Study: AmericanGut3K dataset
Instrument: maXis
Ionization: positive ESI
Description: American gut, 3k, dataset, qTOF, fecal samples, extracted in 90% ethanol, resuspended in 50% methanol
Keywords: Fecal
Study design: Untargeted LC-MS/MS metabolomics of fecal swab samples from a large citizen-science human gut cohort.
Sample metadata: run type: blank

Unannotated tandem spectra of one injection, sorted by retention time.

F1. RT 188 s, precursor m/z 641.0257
vs, > 50 % | 602.0214
s, 15–50 % | 184.9589 211.1522 234.0406 251.0099 286.9654 290.9203 382.9275 568.8903 602.0687

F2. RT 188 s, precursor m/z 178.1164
vs, > 50 % | 119.0485
s, 15–50 % | 132.0009

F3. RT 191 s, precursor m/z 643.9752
vs, > 50 % | 641.5046
s, 15–50 % | 190.9735 215.0924 226.9235 465.0029 470.7291 517.9849 597.4477 640.9922 642.2982

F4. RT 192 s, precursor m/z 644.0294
vs, > 50 % | 641.0094
s, 15–50 % | 258.8910 297.9896 313.2171 317.0072 369.8633 440.0355 544.9847 600.9555 602.0311

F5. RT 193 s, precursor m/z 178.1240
vs, > 50 % | 178.1215
m, 4–15 % | 119.0501 132.0038 133.0665 155.9742

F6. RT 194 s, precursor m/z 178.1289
vs, > 50 % | 119.0507
s, 15–50 % | 88.0157 103.0383 121.0665 138.9612 143.0866 153.9545 159.9675 168.0554 171.9500

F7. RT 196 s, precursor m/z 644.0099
vs, > 50 % | 644.0106
s, 15–50 % | 640.9949
m, 4–15 % | 125.9961 402.0427 416.8493 475.0094 518.0015 558.7324 594.2728 602.0178

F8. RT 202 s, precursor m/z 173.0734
vs, > 50 % | 150.0128
s, 15–50 % | 84.9589 88.9068 117.1010 132.0023 149.9400 150.1821 154.9654 167.9487
m, 4–15 % | 150.1290

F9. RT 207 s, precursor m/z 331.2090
vs, > 50 % | 331.2101
m, 4–15 % | 329.1901
w, ≤ 4 % | 106.0688 123.1136 149.0669 167.0008 175.1126 208.9191 234.9689 247.9684

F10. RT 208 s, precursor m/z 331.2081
vs, > 50 % | 331.2099
m, 4–15 % | 139.9933 183.0691 209.2536 227.2089 257.0840 269.2522 308.2134 318.1788 329.1927

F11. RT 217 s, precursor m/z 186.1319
vs, > 50 % | 163.1134
s, 15–50 % | 145.1024 181.1244 186.1280
m, 4–15 % | 85.0071 127.9743 142.9635 144.0063 153.0249 164.0649

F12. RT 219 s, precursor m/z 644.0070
vs, > 50 % | 644.0060
s, 15–50 % | 641.5060
m, 4–15 % | 250.9133 347.8581 416.1369 559.7864 602.0219 605.5366 634.9165 641.0059

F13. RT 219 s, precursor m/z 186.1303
vs, > 50 % | 163.1152
s, 15–50 % | 75.0265 127.0898 145.1031 181.1253 182.1309 186.1322
m, 4–15 % | 79.0200 128.1032 146.1093

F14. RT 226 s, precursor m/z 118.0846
vs, > 50 % | 118.0860
m, 4–15 % | 115.0586 116.0599

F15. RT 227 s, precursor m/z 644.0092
vs, > 50 % | 644.0153
m, 4–15 % | 156.9823 268.8890 272.1257 319.2382 468.9875 484.7228 640.8834 641.0136 641.5184

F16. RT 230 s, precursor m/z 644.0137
vs, > 50 % | 644.0119
s, 15–50 % | 641.0116
m, 4–15 % | 279.0398 536.9850 582.0154 605.6436 611.5930 621.5652 622.0222 641.5205

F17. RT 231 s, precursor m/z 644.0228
vs, > 50 % | 255.1088 317.0914 482.8305 567.0602 599.9875 602.0285 603.0296 612.7964 614.5753 641.0079

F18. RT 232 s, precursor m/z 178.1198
vs, > 50 % | 178.1228
s, 15–50 % | 119.0484
m, 4–15 % | 118.9163 120.0542 122.0200 136.9357 143.0804 150.0947 150.1440

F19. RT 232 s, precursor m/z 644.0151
vs, > 50 % | 644.0094
s, 15–50 % | 641.0043
m, 4–15 % | 202.8871 312.9510 348.9960 477.9693 531.1467 561.9266 581.0258 601.0865

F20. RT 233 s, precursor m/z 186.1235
vs, > 50 % | 163.1142
s, 15–50 % | 127.0954 145.1027 181.1283
m, 4–15 % | 99.0641 101.0035 115.0576 164.1134 165.0644 181.0068

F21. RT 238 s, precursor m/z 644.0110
vs, > 50 % | 644.0085
s, 15–50 % | 267.9037
m, 4–15 % | 210.8947 348.8150 362.8426 555.9062 602.0540 602.9494 609.7338 641.0181

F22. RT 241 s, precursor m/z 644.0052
vs, > 50 % | 222.9598 229.9198 242.0650 294.8529 316.9841 325.0091 421.0226 575.8819 590.9346 602.0251

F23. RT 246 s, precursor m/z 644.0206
vs, > 50 % | 600.4181 602.0263 640.9969
s, 15–50 % | 201.1259 248.9338 289.0585 341.2484 447.0062 522.9037 603.2805

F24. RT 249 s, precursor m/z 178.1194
vs, > 50 % | 91.0521 113.0213 119.0489 120.0510 125.9676 150.0143 151.0698
s, 15–50 % | 101.0029

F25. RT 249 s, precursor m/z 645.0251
vs, > 50 % | 133.9845 136.9349 149.0599 212.9178 393.7929 586.3953 595.9549 601.8507 602.9927 640.0046

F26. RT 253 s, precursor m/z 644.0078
vs, > 50 % | 644.0070
s, 15–50 % | 640.9882
m, 4–15 % | 190.0476 278.9329 518.0155 556.9937 558.9477 560.0016 600.4994 641.4949

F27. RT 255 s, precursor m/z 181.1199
vs, > 50 % | 181.1219
s, 15–50 % | 135.1178 139.0751 163.1156
m, 4–15 % | 93.0671 101.9418 136.0006 137.1398 158.9321 177.9519

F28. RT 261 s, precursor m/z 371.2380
vs, > 50 % | 131.0401 185.0096 191.1321 196.1071 247.9345 247.9694 268.8963 339.7581 340.0113 360.0166

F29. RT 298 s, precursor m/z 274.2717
vs, > 50 % | 274.2714
s, 15–50 % | 215.1881
m, 4–15 % | 195.0322 212.2347 234.8941 238.1616 239.2773 256.1740 256.2638 257.2651

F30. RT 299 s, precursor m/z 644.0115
vs, > 50 % | 644.0055
m, 4–15 % | 84.0809 320.9077 489.7816 535.0089 537.0238 566.0460 572.9805 617.0288 641.0010

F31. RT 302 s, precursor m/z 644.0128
vs, > 50 % | 644.0104
m, 4–15 % | 183.9887 255.9525 443.7795 532.1093 554.9507 579.9899 602.6178 604.4064 609.9807

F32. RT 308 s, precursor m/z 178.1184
vs, > 50 % | 119.0498
s, 15–50 % | 108.0632 121.0624 121.1027 123.0815

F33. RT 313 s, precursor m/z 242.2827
vs, > 50 % | 242.2862
m, 4–15 % | 107.0620 111.0769 148.8991
w, ≤ 4 % | 182.9371 227.2032

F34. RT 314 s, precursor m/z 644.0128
vs, > 50 % | 644.0141
m, 4–15 % | 273.1795 454.2287 454.9399 529.2813 552.1220 578.9117 599.9528 602.0296 641.0016

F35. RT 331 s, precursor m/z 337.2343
vs, > 50 % | 337.2311
m, 4–15 % | 189.0756 207.0969 218.0350 235.1329 241.9487 265.2513 296.9550 321.1975 335.1574

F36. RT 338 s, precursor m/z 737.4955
vs, > 50 % | 737.5036
w, ≤ 4 % | 173.0791 322.8918 372.7639 412.8857 421.2426 504.9004 518.9049 693.8134 735.5379

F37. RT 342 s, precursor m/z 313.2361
vs, > 50 % | 313.2322
m, 4–15 % | 105.0355 111.0737 117.9955 127.0769 139.1088 149.0240 175.0024 187.1139 271.1703

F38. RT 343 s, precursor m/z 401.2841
vs, > 50 % | 401.2872
s, 15–50 % | 377.0110
m, 4–15 % | 107.9660 125.0171 137.0559 189.1563 199.0662 250.9132 351.1396 380.8550

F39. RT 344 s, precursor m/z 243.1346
vs, > 50 % | 243.1349
s, 15–50 % | 85.1001 97.0910 139.1124 185.0880 226.1770 230.9754

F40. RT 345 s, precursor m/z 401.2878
vs, > 50 % | 401.2865
s, 15–50 % | 133.9707
m, 4–15 % | 117.9601 239.1105 281.1792 299.1635 336.9924 367.0013 387.0197 399.2563

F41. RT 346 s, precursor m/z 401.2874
vs, > 50 % | 401.2874
s, 15–50 % | 366.9980
m, 4–15 % | 115.9560 170.8654 255.1394 338.1707 357.0069 367.9918 377.0003 399.2506

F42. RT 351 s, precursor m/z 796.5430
vs, > 50 % | 796.5508
m, 4–15 % | 243.1460 306.8761 450.2829 498.9175 674.9053 694.0372 760.0240
w, ≤ 4 % | 287.9390 502.8553

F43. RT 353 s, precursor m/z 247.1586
vs, > 50 % | 124.0862
s, 15–50 % | 125.0899
m, 4–15 % | 181.9287 186.9611 212.1094

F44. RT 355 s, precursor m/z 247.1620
vs, > 50 % | 124.0868
s, 15–50 % | 206.1430
m, 4–15 % | 118.9624 124.9388 125.0879 142.0661 165.1094 186.9828 189.1174 203.1288

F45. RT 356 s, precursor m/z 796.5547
vs, > 50 % | 796.5479
m, 4–15 % | 142.0168 240.9433 318.1540 340.8254 342.9227 427.2426 714.6993 730.9524 765.0295

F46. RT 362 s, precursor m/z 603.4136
vs, > 50 % | 603.4106
m, 4–15 % | 117.0952 158.9624 268.1419 317.9975 345.0552 455.0646 562.5179 569.1175 596.4568

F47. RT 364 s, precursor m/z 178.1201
vs, > 50 % | 178.1230
s, 15–50 % | 119.0494
m, 4–15 % | 87.0214
w, ≤ 4 % | 91.0526 135.9167 172.9471

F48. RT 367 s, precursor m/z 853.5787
vs, > 50 % | 853.5846
m, 4–15 % | 122.1018 158.9089 279.1365 482.2865 712.9051 814.8253 819.3527 849.6395 850.6379

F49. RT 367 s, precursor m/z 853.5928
vs, > 50 % | 853.5851
m, 4–15 % | 117.0852 671.4432 850.6168
w, ≤ 4 % | 101.9939 200.0366 536.7627 793.0078 805.0192 849.6292

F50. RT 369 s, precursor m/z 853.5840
vs, > 50 % | 853.5853
m, 4–15 % | 86.0973 172.9930 175.1340 542.9235 626.5665 838.1950 850.6436
w, ≤ 4 % | 283.1156 811.0333

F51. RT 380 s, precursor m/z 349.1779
vs, > 50 % | 349.1786
m, 4–15 % | 77.0020 133.0860 195.1198 227.2037 248.1066 259.8618 263.1488

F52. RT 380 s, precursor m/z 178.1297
vs, > 50 % | 119.0479
s, 15–50 % | 120.0513 143.0714
m, 4–15 % | 132.0987

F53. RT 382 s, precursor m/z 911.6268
vs, > 50 % | 911.6337
m, 4–15 % | 175.1339 294.9281 350.2596 522.8005 603.3890 731.2051 811.1630 855.0453 898.2275

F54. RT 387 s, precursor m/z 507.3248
vs, > 50 % | 507.3255
m, 4–15 % | 123.0043 135.0778 183.0100 197.0332 215.9492 244.8743 379.7857 451.2057 504.3057

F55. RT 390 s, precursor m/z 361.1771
vs, > 50 % | 361.1769
m, 4–15 % | 79.0559 95.0155 97.1010 123.0071 139.1146 247.1335 256.9808 268.2630 331.1500

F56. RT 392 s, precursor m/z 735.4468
vs, > 50 % | 735.4526
m, 4–15 % | 87.0436 142.9477 243.0278 371.1707 465.2650 532.1211 561.4193 643.4209 691.4901

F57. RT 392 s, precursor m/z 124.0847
vs, > 50 % | 124.0858
m, 4–15 % | 99.9480

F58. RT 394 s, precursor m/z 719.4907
vs, > 50 % | 719.4943
m, 4–15 % | 80.9496 135.1131 146.9998 175.1385 256.0177 392.9826 600.3506 667.0698 680.8558

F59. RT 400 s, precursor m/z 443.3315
vs, > 50 % | 443.3374
m, 4–15 % | 77.0068 125.0965 156.0448 164.9277 175.0297 186.1071 216.9867 242.8865 344.0826

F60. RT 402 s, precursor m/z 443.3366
vs, > 50 % | 443.3360
m, 4–15 % | 82.9455 186.9146 293.1310 343.1821 380.9737 391.1101 397.2753 399.2513 424.0782

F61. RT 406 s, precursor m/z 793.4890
vs, > 50 % | 793.4971
s, 15–50 % | 789.5394 791.5596
m, 4–15 % | 87.0404 89.0616 271.0723 311.2608 690.4401 748.4702 790.5746

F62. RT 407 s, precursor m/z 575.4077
vs, > 50 % | 84.0455 149.0191 164.0833 490.0154 538.9263 573.2682
s, 15–50 % | 161.1343 321.1985 456.7194 573.3364

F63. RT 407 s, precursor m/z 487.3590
vs, > 50 % | 487.3594
m, 4–15 % | 321.9520
w, ≤ 4 % | 137.0735 142.9460 196.0863 328.2129 360.7716 365.3241 396.9921 415.1064

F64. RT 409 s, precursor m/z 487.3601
vs, > 50 % | 487.3614
m, 4–15 % | 85.0665 119.0845 175.0352
w, ≤ 4 % | 390.9905 419.3412 432.1771

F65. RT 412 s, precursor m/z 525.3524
vs, > 50 % | 525.3516
s, 15–50 % | 117.0860 509.4053
m, 4–15 % | 107.0681 150.0651 156.9881 215.1484 228.2141 357.8076 411.2002

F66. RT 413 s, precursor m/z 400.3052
vs, > 50 % | 400.3090
s, 15–50 % | 249.9378
m, 4–15 % | 98.9831 154.1848 199.0699 225.0825 267.9424 283.2652 353.2418 387.0048

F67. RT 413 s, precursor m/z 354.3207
vs, > 50 % | 331.3036 354.3184
s, 15–50 % | 131.0885 249.2513 270.8946 313.3009 314.2952
m, 4–15 % | 87.0632 93.0399 332.3114

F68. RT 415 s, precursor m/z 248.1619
vs, > 50 % | 124.0869
s, 15–50 % | 125.0884 148.0862 206.1402
m, 4–15 % | 133.1032 135.9655 165.1138 212.1459 213.8832 221.1523

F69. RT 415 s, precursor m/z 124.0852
vs, > 50 % | 124.0865
m, 4–15 % | 83.0591 106.0274 107.0617

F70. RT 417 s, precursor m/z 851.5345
vs, > 50 % | 851.5394
m, 4–15 % | 87.0434 113.0606 175.1299 320.9309 459.2657 475.2904 688.9769 848.6057 849.1619

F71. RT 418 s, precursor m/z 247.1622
vs, > 50 % | 124.0858
s, 15–50 % | 148.0869
m, 4–15 % | 124.0561 185.1303 207.1476 212.1457 221.1481 247.1660
w, ≤ 4 % | 125.0884

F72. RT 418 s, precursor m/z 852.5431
vs, > 50 % | 852.5425
s, 15–50 % | 747.4964
m, 4–15 % | 199.1749 213.0463 431.1599 520.7133 538.6171 597.0139 755.1215 806.5374

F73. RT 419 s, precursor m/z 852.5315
vs, > 50 % | 852.5391
s, 15–50 % | 805.5223 850.0497
m, 4–15 % | 183.0613 242.2628 253.1841 256.9311 335.1584 441.1516 595.3006

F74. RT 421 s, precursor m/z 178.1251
vs, > 50 % | 178.1217
s, 15–50 % | 119.0486
m, 4–15 % | 135.1181 135.9193

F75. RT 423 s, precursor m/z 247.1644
vs, > 50 % | 124.0867
m, 4–15 % | 83.0590 95.0932 125.0890 148.0910 189.1140 203.1373 206.1313
w, ≤ 4 % | 165.1129

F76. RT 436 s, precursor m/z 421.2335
vs, > 50 % | 421.2367
m, 4–15 % | 89.0574 196.1243 221.0540 224.0951 228.1781 242.8437 278.1039 308.2191 321.1398

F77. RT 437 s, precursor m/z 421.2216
vs, > 50 % | 321.1453
s, 15–50 % | 87.0416 141.0873 148.9905 164.9916 191.0290 222.0592 302.8514 396.1516 402.3257

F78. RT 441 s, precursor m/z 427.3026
vs, > 50 % | 427.3037
m, 4–15 % | 117.0951 169.1578 205.8707 239.1356 242.8493 315.1141 367.1047 406.4838 425.3505

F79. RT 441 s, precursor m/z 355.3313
vs, > 50 % | 331.3012
s, 15–50 % | 131.0921 313.2894 332.3037 349.2982
m, 4–15 % | 117.0712 145.0979 295.2578 310.3134 349.3338

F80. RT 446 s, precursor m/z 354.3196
vs, > 50 % | 331.3030
s, 15–50 % | 131.0866 313.2888 332.3026 354.3168
m, 4–15 % | 77.0083 78.0053 97.1025 113.0741 147.0827

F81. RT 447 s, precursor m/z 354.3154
vs, > 50 % | 331.3019 354.3164
s, 15–50 % | 135.0838 295.2800 332.3033 349.3123
m, 4–15 % | 121.0664 313.2914 336.2993 338.3459

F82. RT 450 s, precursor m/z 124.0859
vs, > 50 % | 124.0870
m, 4–15 % | 124.0392

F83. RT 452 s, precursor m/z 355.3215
vs, > 50 % | 331.3033
s, 15–50 % | 131.0903 132.0902 147.0825 313.2901 332.3007 338.3455 349.3067 355.3168
m, 4–15 % | 93.0366

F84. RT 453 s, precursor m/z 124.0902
vs, > 50 % | 83.0577

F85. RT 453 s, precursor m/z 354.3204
vs, > 50 % | 331.3027 354.3179
s, 15–50 % | 313.2904 332.3036 333.3017 349.3159
m, 4–15 % | 75.0249 93.0392 147.0853 295.2844

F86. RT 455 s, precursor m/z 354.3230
vs, > 50 % | 331.3026
s, 15–50 % | 77.0072 131.0883 147.0822 313.2885 332.3020 349.3150
m, 4–15 % | 99.0635 113.0788 310.3070

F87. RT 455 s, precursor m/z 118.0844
vs, > 50 % | 118.0861

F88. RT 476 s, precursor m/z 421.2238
vs, > 50 % | 146.9824 321.1490
s, 15–50 % | 221.0529 419.1898
m, 4–15 % | 128.9705 221.0171 223.1186 353.1304 419.1558 419.2660

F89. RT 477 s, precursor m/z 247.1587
vs, > 50 % | 124.0864
s, 15–50 % | 125.0888 189.1137
m, 4–15 % | 166.1120 174.1002 206.1405
w, ≤ 4 % | 107.0605

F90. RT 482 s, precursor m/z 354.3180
vs, > 50 % | 331.3022 354.3173
s, 15–50 % | 77.0040 313.2913 332.3059 349.3108
m, 4–15 % | 95.0117 99.1149 125.1361 147.0794

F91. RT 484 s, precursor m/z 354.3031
vs, > 50 % | 331.3020
s, 15–50 % | 313.2912 332.3075
m, 4–15 % | 77.0058 88.0291 103.0594 117.0725 129.0788 147.0850 314.2978

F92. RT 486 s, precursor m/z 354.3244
vs, > 50 % | 331.3033
s, 15–50 % | 75.0250 313.2885 332.3090
m, 4–15 % | 77.0057 95.0162 147.0799 285.7867 338.3338 349.3134

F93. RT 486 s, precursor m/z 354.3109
vs, > 50 % | 331.3015
s, 15–50 % | 75.0245 313.2905 332.3091
m, 4–15 % | 77.0025 95.0823 97.0448 131.0873 249.9130 349.3044

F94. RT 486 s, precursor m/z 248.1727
vs, > 50 % | 124.0862
s, 15–50 % | 125.0889
m, 4–15 % | 143.1079 147.1188 165.1115 188.9242 206.1389 215.0753 218.1087 248.1698

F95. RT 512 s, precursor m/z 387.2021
vs, > 50 % | 137.1356 278.2071 322.3070 339.3482 385.2087 385.2506
s, 15–50 % | 111.1128 143.1247 191.1754 255.0207

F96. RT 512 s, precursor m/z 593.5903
vs, > 50 % | 310.3108
s, 15–50 % | 311.3083 327.3338 593.5984
m, 4–15 % | 87.0449 99.0798 104.9398 325.9378 445.3250 591.3528

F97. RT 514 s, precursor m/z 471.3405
vs, > 50 % | 121.0138 140.0634 159.9738 162.9100 215.0279 240.1572 285.8161 369.0533 385.3203 451.0876

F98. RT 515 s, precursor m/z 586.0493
vs, > 50 % | 558.0178 586.0486
s, 15–50 % | 245.9370 284.8198 421.2228
m, 4–15 % | 393.9879 422.2277 457.0028 583.4214 583.8955

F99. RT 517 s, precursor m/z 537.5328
vs, > 50 % | 282.2797
s, 15–50 % | 281.2976
m, 4–15 % | 87.0506 116.0675 223.0609 255.9303 299.3015 457.3416 506.0989 535.3188

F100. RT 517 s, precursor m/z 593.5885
vs, > 50 % | 310.3105
s, 15–50 % | 309.3267 311.3163 327.3350
m, 4–15 % | 117.0897 281.2623 291.2139 312.2980 328.3400 547.6249
